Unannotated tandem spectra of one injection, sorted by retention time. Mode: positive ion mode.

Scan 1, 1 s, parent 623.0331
331.9543;14, 393.9691;22, 413.9772;14, 455.9895;20, 475.9936;23, 477.9899;41, 540.0041;100, 541.0090;13,
558.0199;34, 623.0319;94

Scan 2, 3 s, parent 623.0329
393.9697;21, 413.9738;15, 415.9744;16, 455.9875;19, 475.9924;24, 477.9879;40, 540.0045;100, 541.0084;13,
558.0203;35, 623.0319;97

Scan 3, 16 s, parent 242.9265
104.1147;17, 112.0553;6, 114.0635;10, 115.0563;7, 124.0922;11, 128.1082;7, 130.1018;6, 132.0791;7,
196.0927;8, 241.1544;100

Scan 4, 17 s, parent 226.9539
96.0898;8, 110.0780;12, 111.0735;6, 114.0702;60, 124.0766;8, 142.0900;100, 156.0773;6, 166.0955;7,
169.0898;7, 170.0892;7

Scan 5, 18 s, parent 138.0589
95.0731;6, 110.0419;18, 110.0624;20, 119.0167;3, 119.0417;16, 120.0159;3, 124.0491;3, 125.0624;3,
136.0447;4, 138.0607;100

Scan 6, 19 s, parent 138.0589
96.0771;4, 110.0413;48, 110.0662;33, 112.0537;3, 118.0341;3, 119.0385;31, 120.0406;3, 122.0760;3,
125.0577;3, 138.0587;100

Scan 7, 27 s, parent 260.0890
98.0385;11, 113.0645;29, 114.0724;100, 124.0933;16, 125.0029;17, 140.0402;11, 168.0832;11, 184.0747;44,
200.1050;18, 228.0993;52

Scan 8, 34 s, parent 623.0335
393.9690;18, 413.9784;12, 415.9724;14, 455.9855;19, 475.9922;22, 477.9871;38, 540.0065;100, 541.0123;12,
558.0126;29, 623.0329;86

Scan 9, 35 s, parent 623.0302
331.9534;14, 393.9688;31, 413.9780;18, 415.9729;15, 455.9873;24, 475.9925;27, 477.9854;37, 540.0067;100,
558.0150;35, 623.0328;87

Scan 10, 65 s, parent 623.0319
393.9727;22, 413.9750;16, 415.9711;12, 455.9865;18, 475.9937;23, 477.9900;40, 540.0045;100, 541.0105;12,
558.0156;32, 623.0324;89

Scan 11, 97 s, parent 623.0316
331.9528;13, 393.9681;24, 413.9762;18, 455.9868;21, 475.9950;26, 477.9904;36, 540.0048;97, 541.0096;15,
558.0144;37, 623.0314;100

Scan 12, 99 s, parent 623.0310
331.9541;13, 393.9711;25, 413.9764;16, 415.9738;15, 455.9895;24, 475.9922;26, 477.9883;46, 540.0062;100,
558.0182;34, 623.0333;96

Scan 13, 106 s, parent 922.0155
696.8790;5, 753.8599;5, 922.0152;100

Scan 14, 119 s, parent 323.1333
161.0776;28, 162.0587;21, 189.0749;20, 190.0523;100, 203.0818;22, 204.0679;65, 231.0903;29, 245.1058;59,
250.0700;61, 291.1141;27

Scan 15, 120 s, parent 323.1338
161.0776;16, 162.0625;11, 189.0698;13, 190.0499;81, 204.0686;100, 205.0725;15, 231.0850;20, 245.1060;44,
250.0730;45, 291.1109;28

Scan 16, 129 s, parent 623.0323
393.9723;24, 413.9758;16, 415.9726;15, 455.9871;20, 475.9937;26, 477.9919;42, 540.0059;100, 541.0047;13,
558.0168;32, 623.0305;88

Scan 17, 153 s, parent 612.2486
126.0270;25, 208.0646;24, 225.1611;26, 227.1490;55, 253.1587;36, 317.2318;23, 335.2414;100, 336.2285;27,
460.2524;50, 478.2618;30

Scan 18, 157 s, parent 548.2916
126.0263;47, 187.1120;18, 208.0643;100, 225.1210;19, 239.1269;16, 333.2201;50, 334.2158;17, 351.2249;47,
352.2353;27, 476.2506;31

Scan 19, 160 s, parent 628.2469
126.0262;51, 208.0660;100, 286.1102;22, 333.2195;51, 351.2320;76, 369.2406;38, 458.2317;30, 476.2452;32,
477.2523;18, 494.2569;18

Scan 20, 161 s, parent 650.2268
148.0081;100, 351.2278;14, 427.2472;13, 480.2200;9, 498.2260;25, 499.2320;11, 516.1879;9, 516.2436;9,
534.2399;19, 552.2609;13

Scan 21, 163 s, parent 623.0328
331.9548;18, 393.9698;27, 413.9773;16, 455.9892;25, 475.9967;24, 477.9912;40, 540.0043;99, 541.0089;13,
558.0148;36, 623.0328;100

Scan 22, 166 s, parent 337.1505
161.0719;18, 162.0567;12, 189.0750;12, 190.0547;100, 204.0660;42, 205.0746;16, 231.0870;24, 245.1040;33,
273.0915;11, 305.1246;21

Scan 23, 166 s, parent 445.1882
114.0721;44, 173.1025;17, 175.1153;15, 223.1509;17, 241.0944;39, 255.1136;100, 273.1294;14, 283.1065;35,
301.1191;63, 311.1970;21

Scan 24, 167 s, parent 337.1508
162.0552;11, 189.0734;14, 190.0523;100, 204.0692;67, 231.0864;17, 232.0595;11, 245.1063;43, 251.1179;11,
264.0924;16, 305.1187;12

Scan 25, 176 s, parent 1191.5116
337.2525;10, 338.2610;3, 460.2539;3, 462.2669;100, 463.2701;32, 464.2632;8, 480.2769;55, 481.2794;20,
482.2812;4, 498.2929;3

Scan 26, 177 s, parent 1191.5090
337.2545;7, 338.2135;6, 460.2414;16, 462.2669;100, 463.2664;35, 464.2563;11, 478.2546;7, 480.2730;55,
481.2819;20, 498.2832;7

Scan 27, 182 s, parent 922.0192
148.0063;50, 288.1301;52, 462.2481;83, 462.2813;70, 463.2727;100, 478.2003;56, 502.2703;74, 520.2793;52,
677.9908;61, 790.0056;58

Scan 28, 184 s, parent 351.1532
126.0279;20, 217.0982;68, 241.1012;81, 242.0625;14, 242.1032;18, 253.1047;14, 255.1142;100, 259.1064;58,
283.1094;38, 301.1132;25

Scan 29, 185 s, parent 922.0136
227.1387;8, 293.0607;7, 295.1492;7, 301.1289;6, 305.1262;8, 464.2724;7, 471.2089;6, 478.2619;8,
518.2598;7, 922.0134;100

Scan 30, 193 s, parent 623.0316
393.9714;22, 413.9779;15, 415.9731;15, 455.9879;22, 475.9939;24, 477.9895;42, 540.0058;100, 541.0099;15,
558.0174;37, 623.0323;95

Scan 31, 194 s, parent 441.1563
105.0807;12, 210.0936;10, 240.0939;17, 255.1104;100, 256.1182;21, 266.0789;19, 268.0841;28, 283.1083;95,
284.1094;20, 361.1968;16

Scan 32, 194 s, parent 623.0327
331.9561;12, 393.9700;21, 413.9792;14, 415.9714;14, 455.9868;21, 475.9932;23, 477.9892;40, 540.0053;100,
558.0193;33, 623.0325;88

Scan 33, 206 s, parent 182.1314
112.0996;4, 124.0551;61, 125.0574;4, 126.0702;14, 138.0674;10, 139.0782;100, 140.0837;14, 152.0797;4,
153.0925;3, 182.1327;34

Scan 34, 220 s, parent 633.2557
227.1200;4, 241.0955;8, 255.1136;100, 256.1180;18, 257.1225;5, 266.0797;2, 273.1268;2, 283.1084;13,
301.1192;77, 302.1197;13

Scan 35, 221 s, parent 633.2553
227.1201;4, 241.0989;9, 242.1041;3, 255.1135;100, 256.1162;16, 257.1264;4, 283.1077;26, 284.1119;4,
301.1178;82, 302.1213;16

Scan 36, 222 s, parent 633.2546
227.1206;5, 241.0983;10, 242.1049;2, 255.1135;100, 256.1167;17, 257.1281;4, 283.1081;27, 284.1117;5,
301.1183;77, 302.1204;13

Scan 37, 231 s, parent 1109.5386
460.2532;11, 462.2651;12, 464.2812;7, 478.2613;100, 479.2651;28, 480.2697;11, 496.2719;31, 497.2730;9,
514.2821;25, 532.2953;16

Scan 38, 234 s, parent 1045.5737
335.2370;6, 460.2503;12, 478.2608;100, 479.2651;32, 480.2625;10, 496.2713;60, 497.2750;18, 514.2812;41,
515.2834;12, 532.2909;12

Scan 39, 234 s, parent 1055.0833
478.2607;75, 479.2654;26, 496.2723;65, 497.2743;21, 514.2816;100, 515.2842;28, 532.2950;77, 533.2983;23,
1045.5765;25, 1046.5795;15

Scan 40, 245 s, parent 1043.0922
462.2660;85, 463.2697;23, 480.2762;81, 498.2890;77, 499.2885;25, 516.2992;48, 538.2811;100, 539.2808;30,
1031.5957;49, 1032.6021;30

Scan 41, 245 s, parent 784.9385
337.2504;14, 462.2649;94, 463.2697;28, 480.2767;45, 481.2804;12, 498.2889;23, 516.2979;10, 520.2659;18,
538.2803;100, 539.2833;31

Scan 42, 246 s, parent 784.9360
337.2512;17, 462.2668;100, 463.2688;33, 480.2781;42, 481.2788;14, 498.2854;20, 502.2584;11, 520.2723;23,
538.2802;90, 539.2841;30

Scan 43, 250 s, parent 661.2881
227.0853;4, 227.1199;5, 241.1001;8, 255.1139;100, 256.1140;16, 257.1249;4, 283.1091;39, 284.1050;7,
315.1362;42, 316.1341;5

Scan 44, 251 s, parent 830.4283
227.1302;2, 255.1137;63, 256.1169;10, 283.1063;16, 315.1328;100, 316.1396;20, 337.2471;3, 462.2618;8,
463.2709;2, 480.2679;3

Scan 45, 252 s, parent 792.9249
337.2529;22, 462.2643;100, 463.2629;26, 464.2755;9, 480.2769;47, 481.2818;17, 498.2885;18, 500.2180;12,
538.2789;10, 554.2441;11

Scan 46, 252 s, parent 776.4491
337.2521;18, 462.2661;100, 463.2697;31, 464.2679;10, 480.2759;49, 481.2800;16, 482.2789;5, 498.2873;27,
499.2916;9, 516.2977;10

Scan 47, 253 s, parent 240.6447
108.0145;21, 126.0269;100, 145.1063;23, 171.1155;16, 183.1208;16, 199.1514;17, 201.1689;18, 213.1609;19,
225.1686;16, 227.1816;16

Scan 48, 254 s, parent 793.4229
337.2510;21, 338.2528;9, 462.2654;100, 463.2737;30, 464.2730;12, 480.2761;43, 481.2801;16, 498.2845;18,
500.2117;12, 538.2770;32

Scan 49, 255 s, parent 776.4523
337.2516;18, 462.2653;100, 463.2693;33, 464.2664;10, 480.2759;52, 481.2784;16, 482.2773;6, 498.2873;27,
499.2917;10, 516.2985;11

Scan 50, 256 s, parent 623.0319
331.9553;12, 393.9706;23, 413.9774;15, 415.9712;14, 455.9857;18, 475.9925;23, 477.9895;41, 540.0065;100,
558.0176;35, 623.0324;100

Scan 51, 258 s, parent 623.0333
393.9692;25, 413.9748;16, 415.9733;14, 455.9879;23, 475.9949;26, 477.9885;41, 540.0063;100, 541.0106;14,
558.0173;37, 623.0325;96

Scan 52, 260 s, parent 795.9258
337.2512;27, 462.2648;100, 463.2655;30, 480.2755;55, 481.2777;21, 498.2845;21, 520.2690;17, 538.2779;81,
539.2789;30, 560.2664;15

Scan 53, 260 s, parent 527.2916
148.0095;60, 337.2518;54, 395.2574;29, 413.2644;34, 462.2673;100, 463.2708;26, 480.2801;24, 484.2464;44,
502.2633;42, 520.2685;39

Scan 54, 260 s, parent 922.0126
337.2513;19, 338.2509;10, 462.2674;100, 463.2609;23, 464.2841;7, 480.2734;24, 481.2738;12, 498.2983;16,
516.2986;7, 922.0126;63

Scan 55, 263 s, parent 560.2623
126.0261;9, 135.1209;8, 145.1049;10, 165.0916;7, 185.1335;10, 213.1670;6, 245.0434;8, 253.2010;6,
558.2462;9, 560.2640;100

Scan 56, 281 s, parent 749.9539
201.1670;3, 208.0639;3, 339.2687;4, 464.2814;100, 465.2848;30, 466.2823;9, 467.2835;2, 482.2906;13,
483.2964;4

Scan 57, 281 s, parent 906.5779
208.0664;5, 337.2450;7, 354.2804;34, 372.2897;20, 373.2871;8, 408.3012;7, 464.2812;100, 465.2852;27,
466.2838;9, 482.2862;8

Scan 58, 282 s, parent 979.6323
337.2551;18, 426.2979;100, 427.3064;30, 444.3089;50, 445.3131;14, 462.2738;10, 462.3227;42, 463.3207;11,
464.2835;25, 480.3303;29

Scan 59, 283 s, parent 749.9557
201.1671;5, 339.2688;4, 462.2462;3, 464.2809;100, 465.2189;5, 465.2842;31, 466.2846;10, 482.2917;13,
483.3064;3, 522.2861;3

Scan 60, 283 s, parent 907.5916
337.2547;16, 339.2681;8, 354.2787;33, 355.2748;8, 372.2881;20, 408.3128;6, 464.2777;100, 465.2797;29,
466.2776;10, 482.2844;14

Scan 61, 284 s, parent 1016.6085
462.2654;42, 463.2712;14, 464.2814;100, 465.2832;28, 466.2832;9, 480.2785;20, 482.2902;23, 498.2856;10,
500.3026;12, 522.2833;16

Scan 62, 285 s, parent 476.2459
121.0708;51, 126.0254;50, 147.0847;100, 159.1226;20, 171.0853;98, 173.1003;73, 177.1301;22, 199.1473;21,
227.1510;20, 351.2296;38

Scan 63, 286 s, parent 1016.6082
462.2661;45, 463.2632;12, 464.2808;100, 465.2842;30, 466.2904;8, 480.2754;19, 482.2917;20, 500.3014;19,
504.2784;11, 522.2867;24

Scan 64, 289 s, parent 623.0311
331.9541;14, 393.9728;23, 415.9718;16, 455.9884;24, 475.9930;28, 477.9894;44, 540.0057;100, 541.0099;14,
558.0162;36, 623.0313;97

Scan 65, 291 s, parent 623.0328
393.9699;23, 413.9770;16, 415.9732;13, 455.9886;22, 475.9938;24, 477.9903;42, 540.0072;96, 541.0089;13,
558.0161;33, 623.0327;100

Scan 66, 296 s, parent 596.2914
148.0080;18, 210.0932;12, 227.1238;14, 269.1288;19, 270.1109;13, 271.1046;22, 287.1383;48, 578.2680;16,
594.2701;16, 596.2908;100

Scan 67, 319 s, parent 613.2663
227.1210;18, 253.0988;13, 267.1086;11, 269.1333;14, 271.1100;35, 284.1331;17, 285.1234;100, 286.1312;22,
287.1373;14, 301.1571;55

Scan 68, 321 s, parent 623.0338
331.9575;16, 393.9675;24, 413.9757;16, 415.9728;16, 455.9883;22, 475.9920;31, 477.9884;40, 540.0049;100,
558.0172;32, 623.0327;93

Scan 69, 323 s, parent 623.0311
331.9496;16, 393.9718;26, 413.9756;14, 415.9723;18, 455.9873;22, 475.9921;24, 477.9909;40, 540.0062;100,
558.0190;40, 623.0314;91

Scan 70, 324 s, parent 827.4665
199.1481;8, 269.1211;7, 361.2323;7, 383.3359;5, 415.3305;6, 437.1914;100, 438.2036;38, 441.3142;8,
561.2567;11, 584.2886;5

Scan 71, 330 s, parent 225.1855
98.0425;16, 98.0774;9, 113.0636;100, 114.0640;19, 126.0720;56, 127.0738;8, 140.0857;90, 141.0898;6,
182.1272;6, 196.1418;9

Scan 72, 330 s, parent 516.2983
126.0257;41, 184.0713;37, 199.1488;40, 208.0666;86, 213.1691;47, 227.1445;63, 319.2434;45, 337.2548;78,
338.2559;41, 462.2539;100

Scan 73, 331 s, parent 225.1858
98.0398;39, 110.0682;10, 112.0930;7, 113.0633;96, 114.0708;11, 126.0705;42, 140.0569;11, 140.0868;100,
196.1443;9, 225.1834;17

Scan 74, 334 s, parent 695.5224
164.9295;5, 209.0659;4, 216.0356;5, 329.1109;4, 359.2526;100, 360.2563;17, 377.2630;20, 413.2573;4,
555.2480;4, 621.9991;4

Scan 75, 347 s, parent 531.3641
135.0671;8, 145.1076;8, 159.1223;11, 171.0731;8, 184.0769;8, 201.0252;7, 213.1648;12, 462.2672;9,
477.2955;10, 531.3606;100

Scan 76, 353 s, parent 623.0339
393.9679;25, 413.9809;13, 415.9727;14, 455.9849;16, 475.9934;26, 477.9897;38, 540.0051;100, 541.0114;12,
558.0176;27, 623.0339;85

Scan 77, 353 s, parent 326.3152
153.0748;14, 212.2404;93, 213.2385;22, 233.0394;10, 251.0518;8, 251.2482;59, 252.2514;17, 294.2901;100,
295.2947;27, 326.3149;33

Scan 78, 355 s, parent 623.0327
393.9708;24, 413.9801;20, 415.9762;19, 455.9826;28, 475.9946;23, 477.9878;37, 540.0052;91, 541.0069;14,
558.0126;41, 623.0275;100

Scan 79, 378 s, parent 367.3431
133.1024;12, 145.1059;14, 147.1201;13, 161.1371;16, 184.0854;9, 185.1332;8, 227.1782;14, 334.3232;100,
335.3272;20, 367.3406;20

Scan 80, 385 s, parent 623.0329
331.9532;11, 393.9709;22, 413.9723;17, 415.9736;15, 455.9870;18, 475.9927;21, 477.9881;40, 540.0051;100,
558.0118;32, 623.0314;89

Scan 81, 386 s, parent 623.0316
331.9578;13, 393.9719;25, 413.9750;18, 415.9717;16, 455.9855;20, 475.9935;19, 477.9886;49, 540.0067;95,
558.0171;34, 623.0314;100

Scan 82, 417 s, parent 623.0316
393.9677;25, 413.9835;21, 415.9686;20, 455.9887;24, 475.9936;22, 477.9921;45, 540.0062;100, 541.0044;16,
558.0186;37, 623.0302;89

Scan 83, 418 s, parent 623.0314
331.9558;11, 393.9684;18, 413.9777;17, 415.9724;15, 455.9842;26, 475.9884;25, 477.9866;25, 540.0051;100,
558.0179;28, 623.0327;90

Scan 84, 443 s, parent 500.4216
184.0760;6, 216.1157;48, 217.1196;14, 482.3137;6, 482.4099;62, 483.3112;7, 483.3467;9, 483.4090;29,
484.4238;7, 500.4188;100

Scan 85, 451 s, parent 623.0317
331.9539;15, 393.9727;29, 413.9770;20, 415.9752;19, 455.9883;27, 475.9881;35, 477.9905;43, 540.0058;100,
558.0181;44, 623.0315;79

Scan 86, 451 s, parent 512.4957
184.0706;12, 220.1022;4, 256.2151;9, 256.2654;100, 257.2673;14, 274.2656;7, 283.2629;71, 284.2650;13,
285.2703;5, 512.4937;23

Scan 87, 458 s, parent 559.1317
184.0754;7, 246.9867;4, 270.9783;4, 282.0478;4, 283.0515;5, 285.0314;4, 347.1365;5, 358.0500;4,
516.2771;4, 559.1268;100

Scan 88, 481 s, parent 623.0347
351.9567;16, 393.9695;20, 415.9729;20, 455.9915;29, 476.0005;24, 477.9855;33, 540.0072;96, 541.0085;13,
558.0171;28, 623.0344;100

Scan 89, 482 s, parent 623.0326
393.9682;32, 415.9741;18, 455.9887;28, 475.9891;30, 477.9905;57, 540.0070;100, 541.0108;16, 558.0186;42,
589.5394;23, 623.0341;99

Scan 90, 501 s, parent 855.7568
146.9851;18, 184.0759;100, 226.9545;6, 242.9493;7, 283.9838;7, 310.9297;9, 540.4666;19, 573.4721;9,
599.4957;9, 797.5514;6

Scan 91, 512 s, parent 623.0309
331.9559;14, 393.9707;28, 413.9780;24, 455.9924;29, 475.9916;22, 477.9901;46, 540.0062;100, 541.0111;14,
558.0068;30, 623.0336;80

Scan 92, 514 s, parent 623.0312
289.9382;13, 393.9654;18, 413.9781;14, 415.9791;16, 455.9946;24, 475.9955;21, 477.9919;31, 540.0068;100,
558.0124;30, 623.0314;62

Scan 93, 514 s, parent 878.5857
146.9868;100, 184.0762;28, 226.9531;17, 627.5331;36, 628.5262;30, 751.5294;30, 752.5158;24, 810.6028;82,
811.5153;18, 811.6012;29

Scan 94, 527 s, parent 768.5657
127.1578;3, 158.9764;6, 184.0762;100, 185.0763;10, 200.9566;7, 216.9309;4, 226.9505;25, 461.2599;3,
627.5242;4, 629.5561;5

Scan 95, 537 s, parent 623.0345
216.9283;22, 331.9639;19, 340.3624;24, 393.9734;13, 415.9673;22, 455.9993;22, 475.9972;25, 477.9955;33,
540.0116;100, 558.0178;40

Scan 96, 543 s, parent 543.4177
135.0062;13, 158.9683;15, 165.0555;7, 165.0934;100, 166.0957;16, 200.9583;37, 205.1221;8, 216.9269;8,
256.2612;7, 311.2959;8

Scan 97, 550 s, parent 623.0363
216.9282;19, 393.9753;26, 413.9789;31, 455.9962;24, 476.0016;27, 477.9910;44, 539.9560;21, 540.0095;91,
558.0184;39, 623.0288;100

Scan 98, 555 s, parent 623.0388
216.9201;29, 351.9727;17, 393.9406;18, 393.9685;17, 415.9749;17, 475.9984;26, 477.9900;51, 540.0045;100,
558.0126;27, 623.0317;79

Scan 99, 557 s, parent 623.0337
289.9511;19, 393.9538;17, 393.9777;28, 413.9801;26, 455.9865;24, 475.9899;26, 477.9926;36, 540.0066;100,
557.9966;32, 623.0303;81

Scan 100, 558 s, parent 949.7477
146.9859;17, 577.5254;17, 751.5342;10, 810.5769;12, 810.6139;16, 811.5905;8, 811.6255;14, 881.7617;100,
882.7715;51, 883.7358;9

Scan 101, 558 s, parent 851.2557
216.9362;19, 223.0606;25, 225.0450;26, 299.0625;68, 301.0695;19, 355.0730;100, 356.0661;21, 359.0295;28,
371.1091;24, 373.0815;19

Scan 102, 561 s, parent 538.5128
200.9568;8, 252.2643;14, 253.2737;5, 256.2668;4, 264.2685;100, 265.2711;19, 266.2708;3, 282.2830;22,
283.2722;10, 311.2740;3

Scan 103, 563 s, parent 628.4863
158.9540;5, 226.9132;5, 226.9507;7, 560.0867;5, 560.1587;5, 560.3813;5, 560.5013;100, 561.4303;6,
561.5077;30, 562.5081;11

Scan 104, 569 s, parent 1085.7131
158.9650;55, 159.9699;5, 226.8917;6, 226.9534;100, 227.9386;5, 810.6111;9, 811.5701;5, 811.6199;6,
881.7719;15, 882.7527;11

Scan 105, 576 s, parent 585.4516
135.0042;5, 149.0153;3, 176.0384;2, 216.9194;3, 226.9599;8, 333.1442;3, 529.3822;15, 530.3655;4,
552.4096;4, 585.4450;100

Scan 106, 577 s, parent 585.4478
216.9544;5, 226.9489;9, 256.9660;8, 281.0038;8, 473.5049;6, 529.3762;11, 530.4158;6, 552.4310;12,
585.4499;100

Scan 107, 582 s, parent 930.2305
137.9533;4, 226.9508;5, 352.8915;5, 357.0669;4, 464.9139;4, 465.1941;4, 927.4621;4, 930.2267;100

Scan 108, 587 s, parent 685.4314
685.4314;100

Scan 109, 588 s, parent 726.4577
685.4319;100, 686.4352;46, 687.4369;12

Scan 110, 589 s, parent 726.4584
685.4321;100, 686.4351;47, 687.4404;12

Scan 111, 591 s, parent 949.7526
216.9261;8, 287.0688;9, 577.5200;16, 599.4796;11, 685.4236;10, 811.6104;8, 881.7557;100, 882.6420;11,
882.7402;48, 883.7474;26

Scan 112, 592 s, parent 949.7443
577.5248;10, 599.4929;23, 810.5746;13, 881.6539;15, 881.7529;100, 882.6100;11, 882.6687;13, 882.7659;66,
883.7700;27, 884.7792;11

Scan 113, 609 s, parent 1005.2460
226.9309;5, 356.0735;5, 358.0706;5, 362.9211;5, 431.0860;7, 881.7551;6, 882.7354;4, 1003.0438;6,
1003.2498;100, 1005.2459;80

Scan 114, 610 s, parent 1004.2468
226.9571;11, 242.9414;5, 356.0662;5, 357.0769;11, 372.1003;5, 373.1036;6, 804.5229;6, 881.7404;8,
882.7722;9, 1004.2423;100

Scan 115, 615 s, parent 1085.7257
158.9667;46, 226.9558;100, 362.9117;5, 488.8722;5, 576.5099;5, 751.5524;6, 810.5651;6, 810.6080;7,
881.7518;11, 882.7094;5

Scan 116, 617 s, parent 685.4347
169.0564;4, 208.9030;5, 225.0249;4, 227.0425;6, 359.0225;4, 360.0469;4, 432.4026;4, 618.5024;4,
685.4322;100

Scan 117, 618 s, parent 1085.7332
158.9328;6, 158.9668;41, 226.8688;4, 226.8980;13, 226.9527;100, 362.7791;5, 472.8953;6, 810.6097;5,
812.5921;4, 881.7589;9

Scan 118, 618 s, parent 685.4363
359.0093;5, 359.0421;7, 390.2150;4, 591.0034;4, 619.5252;9, 685.4363;100

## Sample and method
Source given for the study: animalia
Acquired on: maXis
Preparation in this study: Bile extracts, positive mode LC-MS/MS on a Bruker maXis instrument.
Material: bile
Method: positive mode LC-MS/MS, maXis
Dataset: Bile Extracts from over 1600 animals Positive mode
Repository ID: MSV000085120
